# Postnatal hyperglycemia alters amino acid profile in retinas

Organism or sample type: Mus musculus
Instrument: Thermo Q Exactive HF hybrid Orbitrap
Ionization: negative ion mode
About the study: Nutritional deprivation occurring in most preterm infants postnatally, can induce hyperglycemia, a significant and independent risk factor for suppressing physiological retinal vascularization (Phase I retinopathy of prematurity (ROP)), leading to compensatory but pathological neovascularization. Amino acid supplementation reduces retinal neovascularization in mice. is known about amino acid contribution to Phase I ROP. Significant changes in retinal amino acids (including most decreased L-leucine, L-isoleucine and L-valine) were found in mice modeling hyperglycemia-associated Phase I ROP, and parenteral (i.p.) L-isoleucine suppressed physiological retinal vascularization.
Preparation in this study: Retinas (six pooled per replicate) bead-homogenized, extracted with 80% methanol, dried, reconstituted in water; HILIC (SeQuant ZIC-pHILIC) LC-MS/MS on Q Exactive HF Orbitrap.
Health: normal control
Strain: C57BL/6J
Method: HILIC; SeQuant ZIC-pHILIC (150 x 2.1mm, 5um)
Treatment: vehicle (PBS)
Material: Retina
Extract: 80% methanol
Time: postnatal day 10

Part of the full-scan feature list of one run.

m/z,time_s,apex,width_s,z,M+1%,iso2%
300.039,530,1.5e5,52,-,-,-
233.077,530,4.7e4,17,-,-,-
455.115,530,4.2e4,11,1,19,-
122.966,530,3.6e4,23,-,-,-
433.133,530,3.5e4,13,-,-,-
188.938,530,3.5e4,17,-,-,-
166.956,530,3.0e4,22,-,-,-
477.097,530,2.9e4,11,-,-,-
228.931,530,1.9e4,14,-,-,-
128.070,532,8.2e4,15,1,9,-
179.034,532,5.2e4,18,-,-,-
173.956,532,4.9e4,50,1,17,-
162.959,532,3.7e4,19,-,-,-
143.045,532,2.4e4,15,-,-,-
95.979,533,1.5e5,188,-,-,-
93.018,533,4.5e4,51,-,-,-
152.001,533,4.4e4,13,-,-,-
235.953,533,3.1e4,45,-,-,-
96.976,535,1.0e5,58,-,-,-
163.061,535,5.8e4,21,-,-,-
240.054,535,4.8e4,22,-,-,-
232.924,535,4.4e4,41,-,-,-
94.996,535,3.9e4,21,-,-,-
174.954,535,3.3e4,45,-,-,-
410.030,535,2.7e4,25,-,-,-
290.037,535,2.3e4,14,-,-,-
175.061,535,1.8e4,11,-,-,-
154.946,536,6.7e4,43,-,-,-
116.093,536,5.2e4,13,-,-,-
116.048,536,3.6e4,4,-,-,-
282.000,536,2.7e4,4,-,-,-
91.039,536,2.2e4,7,-,-,-
311.037,537,4.7e4,15,-,-,-
308.098,537,3.3e4,17,-,-,-
588.162,539,2.7e4,18,-,-,-
456.101,539,2.0e4,22,-,-,-
892.232,539,1.9e4,15,-,-,-
121.081,539,1.7e4,15,-,-,-
281.997,540,6.0e4,14,1,11,-
198.979,540,4.8e4,14,-,-,-
